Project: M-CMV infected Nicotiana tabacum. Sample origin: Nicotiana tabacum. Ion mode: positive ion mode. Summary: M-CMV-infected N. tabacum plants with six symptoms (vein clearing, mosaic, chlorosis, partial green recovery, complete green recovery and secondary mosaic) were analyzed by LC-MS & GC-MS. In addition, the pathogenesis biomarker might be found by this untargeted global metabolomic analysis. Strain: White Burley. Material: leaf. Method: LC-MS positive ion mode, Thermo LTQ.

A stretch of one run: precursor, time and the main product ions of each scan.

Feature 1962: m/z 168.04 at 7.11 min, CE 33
mz I
83.95 7
120.99 24
121.98 23
122.99 7
130.99 4
135.08 4
139.07 14
139.94 38
148.97 26
149.87 100
151.06 69
167.95 4

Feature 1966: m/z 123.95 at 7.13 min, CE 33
mz I
67.80 8
94.95 4
106.22 7
106.85 100
123.98 76

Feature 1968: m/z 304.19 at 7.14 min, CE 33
mz I
199.12 16
286.04 6
286.83 100

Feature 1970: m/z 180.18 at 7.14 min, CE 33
mz I
131.94 8
133.01 66
134.03 100
135.01 24
150.94 5
161.00 10
161.98 19
163.02 79

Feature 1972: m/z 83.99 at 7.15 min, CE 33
mz I
82.93 2
83.83 100

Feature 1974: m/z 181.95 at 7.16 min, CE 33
mz I
132.90 51
133.99 100
135.00 38
135.94 6
161.95 3
162.92 6
163.88 29
165.05 4

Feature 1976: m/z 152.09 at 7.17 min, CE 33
mz I
122.99 85
124.16 14
125.15 5
132.86 14
134.12 19
134.86 100
152.08 14

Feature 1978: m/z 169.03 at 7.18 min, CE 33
mz I
123.07 4
140.04 8
141.01 100
149.99 9
151.05 25
152.11 7

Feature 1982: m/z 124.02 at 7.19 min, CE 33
mz I
67.92 8
95.04 3
106.36 13
107.01 100
123.87 84

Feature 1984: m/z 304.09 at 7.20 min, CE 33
mz I
199.04 18
286.19 11
286.82 100

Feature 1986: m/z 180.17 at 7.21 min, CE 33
mz I
122.99 3
131.94 7
133.03 76
133.91 100
134.95 28
151.06 5
152.08 3
160.89 10
161.94 18
163.00 90
179.99 4

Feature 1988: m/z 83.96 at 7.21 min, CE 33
mz I
82.96 4
83.85 100

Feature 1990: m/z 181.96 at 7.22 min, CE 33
mz I
132.95 48
134.02 100
134.95 44
135.97 7
162.02 5
163.67 44
164.99 4

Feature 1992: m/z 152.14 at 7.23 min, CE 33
mz I
88.82 3
122.92 76
123.92 15
125.02 5
133.03 12
134.08 17
134.96 100
152.07 10

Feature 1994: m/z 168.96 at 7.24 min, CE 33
mz I
121.99 6
123.01 5
139.95 7
140.89 100
149.96 14
151.05 28
152.04 8

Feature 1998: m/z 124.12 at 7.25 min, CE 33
mz I
67.87 7
78.86 4
94.92 3
106.77 100
123.99 62

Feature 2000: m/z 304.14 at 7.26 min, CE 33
mz I
199.13 19
286.21 15
286.92 100

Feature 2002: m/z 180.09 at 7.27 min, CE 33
mz I
122.97 4
132.03 10
132.97 54
134.01 61
135.14 18
150.99 6
152.01 3
160.95 10
161.99 17
163.00 100

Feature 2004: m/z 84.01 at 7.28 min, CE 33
mz I
83.91 100

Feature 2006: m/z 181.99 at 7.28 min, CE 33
mz I
132.89 45
134.01 100
134.95 38
135.93 5
162.86 7
163.79 28
164.98 4

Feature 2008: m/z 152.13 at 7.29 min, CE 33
mz I
107.11 3
122.91 86
123.90 17
124.97 5
132.97 11
134.07 15
134.95 100
151.96 15

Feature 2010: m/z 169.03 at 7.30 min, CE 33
mz I
122.04 3
123.03 4
139.93 7
141.00 100
149.93 8
151.01 25
152.12 8

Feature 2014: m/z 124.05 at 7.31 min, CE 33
mz I
67.83 8
106.85 100
124.00 63

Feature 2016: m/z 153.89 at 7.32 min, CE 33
mz I
125.01 6
135.00 13
135.83 100
153.93 3

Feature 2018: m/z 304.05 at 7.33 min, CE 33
mz I
199.06 18
285.38 4
286.02 4
286.78 100

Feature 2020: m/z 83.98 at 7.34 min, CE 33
mz I
83.23 5
83.85 100

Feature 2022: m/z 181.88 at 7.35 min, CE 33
mz I
133.01 48
134.08 100
135.03 36
136.08 6
162.08 4
163.02 7
163.91 28
165.15 4

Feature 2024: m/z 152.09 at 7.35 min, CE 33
mz I
123.00 89
123.93 16
125.03 5
132.92 11
133.92 14
135.06 100
151.91 12

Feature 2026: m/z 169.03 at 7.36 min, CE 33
mz I
122.08 4
123.02 4
140.16 12
140.94 100
149.93 11
150.98 27
152.02 8

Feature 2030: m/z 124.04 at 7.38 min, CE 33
mz I
67.85 7
106.09 5
106.90 100
123.91 68
